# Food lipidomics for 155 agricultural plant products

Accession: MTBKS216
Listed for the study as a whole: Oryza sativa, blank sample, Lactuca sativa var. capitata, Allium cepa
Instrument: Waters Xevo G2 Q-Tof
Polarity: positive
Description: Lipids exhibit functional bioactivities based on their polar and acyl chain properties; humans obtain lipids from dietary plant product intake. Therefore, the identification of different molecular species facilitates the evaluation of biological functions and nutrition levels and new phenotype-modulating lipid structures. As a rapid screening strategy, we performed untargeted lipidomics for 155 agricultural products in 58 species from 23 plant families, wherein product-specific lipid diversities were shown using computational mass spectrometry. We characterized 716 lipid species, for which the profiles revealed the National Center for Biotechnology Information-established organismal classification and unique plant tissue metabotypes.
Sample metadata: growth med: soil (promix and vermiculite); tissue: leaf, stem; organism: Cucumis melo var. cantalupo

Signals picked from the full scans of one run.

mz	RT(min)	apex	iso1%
1440.992	7.07	1.1e3	-
884.725	7.07	9.9e2	-
747.612	7.07	8.9e2	-
552.437	7.07	4.6e2	-
784.568	7.07	4.4e2	-
687.606	7.07	3.5e2	-
537.427	7.08	8.5e2	-
654.675	7.08	6.8e2	-
1011.848	7.08	6.1e2	-
784.582	7.08	4.1e2	-
1438.965	7.08	4.1e2	-
765.700	7.08	4.1e2	-
1462.986	7.08	3.9e2	-
207.159	7.08	3.7e2	-
1010.820	7.08	1.0e3	-
758.570	7.08	9.9e2	-
114.091	7.08	7.2e2	-
716.518	7.08	5.1e2	-
1442.973	7.08	3.8e2	-
906.535	7.08	3.6e2	-
890.763	7.08	3.4e2	-
941.663	7.08	3.4e2	-
780.552	7.08	1.0e3	-
714.504	7.08	7.0e2	-
151.124	7.08	5.2e2	-
864.705	7.09	1.6e3	43
553.441	7.09	6.6e2	-
537.438	7.10	1.0e3	-
886.714	7.10	3.3e2	-
868.692	7.12	1.2e3	-
787.450	7.12	1.1e3	-
552.412	7.12	6.3e2	-
139.125	7.12	5.7e2	-
798.640	7.12	3.8e2	-
671.464	7.12	3.4e2	-
817.611	7.14	1.4e3	-
790.456	7.14	9.7e2	-
170.126	7.14	9.4e2	-
701.592	7.14	6.0e2	-
552.428	7.14	5.9e2	-
907.523	7.14	5.7e2	-
925.744	7.14	3.7e2	-
889.777	7.14	3.6e2	-
1441.987	7.17	6.7e2	-
580.546	7.17	4.8e2	-
771.674	7.17	4.5e2	-
713.489	7.17	3.6e2	-
183.151	7.19	7.8e2	-
980.796	7.19	6.4e2	-
427.379	7.19	6.2e2	-
905.737	7.21	1.5e3	-
1020.806	7.21	1.4e3	-
911.643	7.21	1.4e3	65
171.149	7.21	5.5e2	-
207.164	7.21	5.1e2	-
111.096	7.21	4.2e2	-
965.760	7.21	4.0e2	-
917.736	7.21	3.9e2	-
829.624	7.21	3.5e2	-
978.772	7.23	6.6e2	-
975.782	7.23	5.1e2	-
906.772	7.23	4.0e2	-
580.572	7.24	8.8e2	32
712.489	7.24	8.6e2	-
898.725	7.24	6.1e2	-
902.058	7.24	4.8e2	-
626.576	7.24	4.8e2	-
784.582	7.24	4.5e2	-
129.105	7.24	3.8e2	-
748.684	7.25	1.0e3	-
533.527	7.25	9.7e2	42
894.540	7.25	9.5e2	-
149.025	7.25	9.4e2	-
758.589	7.25	5.8e2	-
908.535	7.25	4.4e2	-
564.542	7.26	1.6e3	26
915.774	7.26	3.3e2	-
698.674	7.27	8.4e2	-
781.545	7.27	5.6e2	-
1466.992	7.27	5.4e2	-
748.659	7.27	4.6e2	-
914.783	7.27	4.2e2	-
689.474	7.27	3.8e2	-
879.715	7.28	1.3e3	-
689.497	7.28	7.1e2	-
155.120	7.28	7.1e2	-
736.680	7.28	7.0e2	53
338.339	7.28	5.4e2	-
892.536	7.28	4.6e2	-
581.569	7.29	5.9e2	-
167.037	7.29	3.6e2	-
698.651	7.30	1.1e3	-
758.557	7.30	8.4e2	-
863.614	7.30	7.6e2	-
544.501	7.30	5.6e2	-
984.274	7.31	5.6e2	47
450.357	7.31	3.6e2	-
980.269	7.32	1.5e3	-
128.108	7.32	1.1e3	-
778.546	7.32	7.2e2	38
1467.015	7.32	4.1e2	-
167.040	7.32	3.6e2	-
980.279	7.32	1.6e3	97
862.623	7.32	9.9e2	-
654.400	7.32	8.2e2	-
882.750	7.32	7.9e2	-
534.416	7.33	9.6e2	-
782.556	7.33	6.5e2	-
427.382	7.33	6.2e2	-
663.621	7.33	3.3e2	-
915.537	7.33	4.2e2	-
155.113	7.33	3.4e2	-
622.616	7.33	3.3e2	-
279.159	7.34	5.4e2	-
747.606	7.34	4.4e2	-
551.423	7.34	4.3e2	-
137.106	7.34	3.8e2	-
167.036	7.34	3.5e2	-
688.492	7.34	1.3e3	-
149.026	7.34	8.9e2	-
983.292	7.34	7.4e2	-
543.499	7.34	4.7e2	-
889.549	7.35	5.2e2	74
752.675	7.35	4.0e2	-
392.293	7.35	5.2e2	-
652.403	7.35	4.0e2	-
747.592	7.35	3.8e2	-
155.121	7.36	7.4e2	-
786.582	7.36	3.9e2	-
908.758	7.36	1.2e3	-
465.504	7.36	1.0e3	34
690.504	7.36	8.7e2	43
279.163	7.36	4.4e2	-
689.507	7.36	4.2e2	-
907.543	7.36	4.1e2	-
753.680	7.36	3.9e2	-
871.694	7.36	3.5e2	-
893.537	7.37	1.3e3	81
712.488	7.37	1.2e3	-
704.630	7.37	6.1e2	-
894.753	7.37	5.9e2	-
759.557	7.37	4.5e2	-
1039.883	7.37	3.9e2	75
1469.957	7.37	3.6e2	-
758.568	7.37	7.1e2	-
541.469	7.37	5.9e2	-
784.588	7.37	4.9e2	-
301.218	7.37	4.5e2	-
1469.017	7.37	4.2e2	-
908.527	7.37	3.8e2	-
564.535	7.37	1.2e3	-
907.758	7.37	8.1e2	-
1038.905	7.37	4.4e2	-
195.122	7.37	3.5e2	-
1443.005	7.39	5.3e2	-
778.536	7.39	4.9e2	-
507.549	7.39	4.9e2	-
1039.897	7.39	4.7e2	-
573.475	7.39	4.5e2	-
715.415	7.39	3.8e2	-
534.422	7.39	1.1e3	-
542.479	7.39	6.5e2	-
183.151	7.39	5.9e2	-
651.394	7.39	5.1e2	-
338.348	7.39	4.6e2	-
890.539	7.39	3.3e2	-
780.549	7.39	6.0e2	-
114.092	7.39	5.8e2	-
790.687	7.40	5.7e2	-
199.172	7.40	5.0e2	-
129.107	7.40	4.0e2	-
695.475	7.40	3.8e2	-
907.717	7.40	3.6e2	-
581.572	7.41	4.0e2	-
1440.981	7.41	3.8e2	-
1024.851	7.44	7.1e2	-
1022.836	7.46	1.2e3	-
714.505	7.46	7.5e2	-
786.596	7.46	5.1e2	-
914.787	7.46	3.3e2	-
1024.834	7.49	6.2e2	-
171.148	7.49	5.8e2	-
757.568	7.49	4.1e2	-
553.443	7.52	1.5e3	-
896.790	7.52	3.9e2	-
199.170	7.52	3.4e2	-
782.648	7.54	1.3e3	-
712.487	7.54	8.9e2	-
445.376	7.54	7.1e2	-
866.695	7.54	5.3e2	-
691.494	7.54	4.5e2	-
995.830	7.54	4.5e2	-
916.791	7.55	7.4e2	-
782.564	7.55	6.8e2	-
710.466	7.55	6.1e2	71
583.449	7.55	4.3e2	-
782.633	7.57	1.0e3	-
995.855	7.57	6.9e2	-
199.164	7.57	3.6e2	-
766.681	7.58	1.1e3	-
409.382	7.58	8.7e2	-
745.588	7.58	7.2e2	50
427.385	7.58	6.3e2	-
759.563	7.58	5.7e2	-
871.775	7.58	4.5e2	-
128.111	7.59	5.5e2	-
717.533	7.59	3.4e2	-
543.488	7.60	8.0e2	-
301.212	7.60	4.9e2	-
712.474	7.61	1.1e3	-
714.517	7.61	9.0e2	-
767.684	7.61	8.0e2	-
784.562	7.61	7.6e2	-
167.033	7.61	5.2e2	-
573.490	7.61	4.0e2	-
695.452	7.61	3.7e2	-
1012.850	7.61	3.6e2	-
690.504	7.62	1.1e3	-
758.557	7.62	9.2e2	-
757.553	7.62	5.5e2	-
710.454	7.62	4.5e2	-
536.283	7.62	4.3e2	-
1179.766	7.63	1.4e3	-
203.179	7.63	1.4e3	-
445.380	7.63	1.2e3	-
1182.796	7.63	1.1e3	-
907.533	7.63	4.9e2	-
219.175	7.63	3.5e2	-
413.328	7.63	3.3e2	-
688.490	7.64	1.6e3	45
444.372	7.64	1.6e3	-
203.181	7.64	1.4e3	-
764.635	7.64	1.4e3	78
445.371	7.64	1.0e3	-
1180.784	7.64	9.8e2	-
391.337	7.64	8.6e2	-
710.483	7.64	8.6e2	-
716.510	7.64	7.8e2	-
994.862	7.64	7.5e2	-
552.428	7.64	6.4e2	-
595.433	7.64	5.7e2	-
579.424	7.64	5.5e2	-
457.386	7.64	5.2e2	-
889.545	7.64	4.7e2	-
747.606	7.64	4.6e2	-
267.212	7.64	4.2e2	-
137.135	7.64	4.2e2	-
156.139	7.64	3.9e2	-
643.444	7.64	3.8e2	-
538.371	7.64	3.6e2	-
177.165	7.66	1.5e3	-
190.959	7.66	1.2e3	-
188.960	7.66	1.1e3	-
391.332	7.66	8.6e2	-
754.684	7.66	8.6e2	50
597.434	7.66	8.4e2	56
596.486	7.66	8.2e2	-
671.458	7.66	5.4e2	-
792.555	7.66	5.0e2	-
707.638	7.66	4.3e2	-
279.161	7.66	4.2e2	-
782.547	7.66	3.9e2	-
347.277	7.66	3.9e2	-
335.272	7.66	3.7e2	-
760.582	7.66	3.7e2	-
569.437	7.66	3.4e2	-
894.531	7.68	9.6e2	-
939.769	7.68	8.8e2	-
883.740	7.68	7.2e2	-
689.479	7.68	6.4e2	-
551.424	7.68	6.3e2	-
540.461	7.68	5.4e2	-
691.510	7.71	5.5e2	-
792.716	7.71	4.8e2	-
924.789	7.74	1.5e3	-
1024.859	7.74	1.2e3	-
895.546	7.74	1.0e3	36
915.670	7.74	9.7e2	-
1025.848	7.74	6.6e2	-
982.800	7.74	5.9e2	-
873.578	7.74	5.5e2	-
953.786	7.74	4.5e2	-
757.564	7.74	4.1e2	-
689.517	7.74	3.9e2	-
573.477	7.74	3.5e2	-
857.738	7.77	1.4e3	-
129.105	7.77	4.1e2	-
780.703	7.79	8.3e2	-
1052.870	7.79	4.8e2	-
819.713	7.79	4.7e2	-
695.472	7.79	3.3e2	-
923.766	7.81	1.6e3	-
169.136	7.81	1.3e3	-
714.504	7.81	9.0e2	-
183.147	7.81	7.5e2	-
872.576	7.83	1.2e3	-
151.125	7.83	4.3e2	-
962.821	7.83	3.4e2	-
995.868	7.85	1.3e3	-
177.164	7.85	6.3e2	-
710.472	7.89	6.2e2	-
747.595	7.89	5.8e2	-
713.494	7.89	5.0e2	-
942.822	7.89	5.0e2	-
205.123	7.89	3.7e2	-
1036.876	7.92	1.3e3	-
822.705	7.92	5.2e2	-
704.632	7.95	9.3e2	-
705.627	7.95	7.6e2	-
987.842	7.97	1.6e3	-
941.827	7.97	6.8e2	-
915.825	7.97	5.9e2	-
129.107	7.97	4.4e2	-
137.109	7.97	3.9e2	-
794.724	8.00	1.4e3	61
874.782	8.00	8.8e2	-
998.851	8.00	6.6e2	-
927.776	8.00	5.3e2	-
984.825	8.00	4.9e2	-
910.792	8.02	1.6e3	-
917.698	8.02	1.5e3	51
832.741	8.02	1.1e3	-
903.737	8.02	7.6e2	-
1027.889	8.02	7.4e2	-
1036.892	8.02	6.9e2	-
893.531	8.02	6.6e2	-
690.494	8.02	6.3e2	-
949.802	8.02	4.5e2	-
171.150	8.05	6.0e2	-
893.563	8.05	4.6e2	-
953.869	8.05	4.0e2	-
1128.314	8.06	1.0e3	-
953.822	8.06	4.9e2	-
1066.893	8.06	4.1e2	-
207.162	8.06	3.8e2	-
1129.315	8.07	1.2e3	-
858.750	8.07	8.2e2	76
711.467	8.07	5.7e2	-
129.101	8.07	5.5e2	-
149.028	8.07	4.9e2	-
114.093	8.08	6.5e2	-
712.502	8.08	6.0e2	-
188.957	8.08	5.7e2	-
756.565	8.08	4.2e2	-
822.768	8.08	4.2e2	-
852.795	8.09	1.3e3	-
902.740	8.09	1.0e3	-
183.149	8.09	1.0e3	-
704.643	8.09	9.4e2	-
700.652	8.09	8.1e2	-
783.726	8.09	7.7e2	51
392.287	8.09	5.6e2	-
641.587	8.09	4.7e2	-
823.746	8.09	4.7e2	-
659.614	8.11	1.5e3	-
896.662	8.11	8.4e2	-
964.834	8.11	8.1e2	-
780.668	8.11	5.7e2	-
918.699	8.11	4.6e2	-
338.340	8.11	4.3e2	-
118.084	8.11	4.1e2	-
892.548	8.11	3.9e2	-
689.488	8.11	3.7e2	-
1012.834	8.12	1.4e3	-
899.769	8.12	1.2e3	-
701.664	8.12	3.5e2	-
884.738	8.13	7.5e2	-
894.553	8.13	7.0e2	-
823.751	8.13	4.4e2	-
391.289	8.14	1.3e3	37
821.736	8.14	8.6e2	59
758.568	8.14	6.8e2	-
824.777	8.14	4.2e2	-
279.091	8.14	3.7e2	-
712.491	8.15	1.0e3	-
1069.354	8.15	1.0e3	-
111.092	8.15	8.5e2	-
970.815	8.15	4.4e2	-
781.680	8.15	3.7e2	-
688.494	8.15	1.3e3	-
773.521	8.15	9.3e2	30
964.822	8.15	8.9e2	-
724.699	8.15	8.4e2	-
902.742	8.15	5.6e2	-
1240.994	8.15	3.8e2	-
535.433	8.15	3.3e2	-
1068.352	8.16	7.4e2	-
773.509	8.16	6.4e2	-
754.726	8.16	6.0e2	-
795.730	8.16	5.7e2	-
1071.366	8.16	4.4e2	-
895.544	8.16	3.3e2	-
963.822	8.17	6.0e2	-
794.715	8.17	5.4e2	-
1070.347	8.17	5.0e2	-
1065.946	8.17	4.2e2	-
797.733	8.17	4.1e2	-
1023.884	8.18	1.7e3	-
966.828	8.18	8.8e2	-
910.791	8.18	7.1e2	64
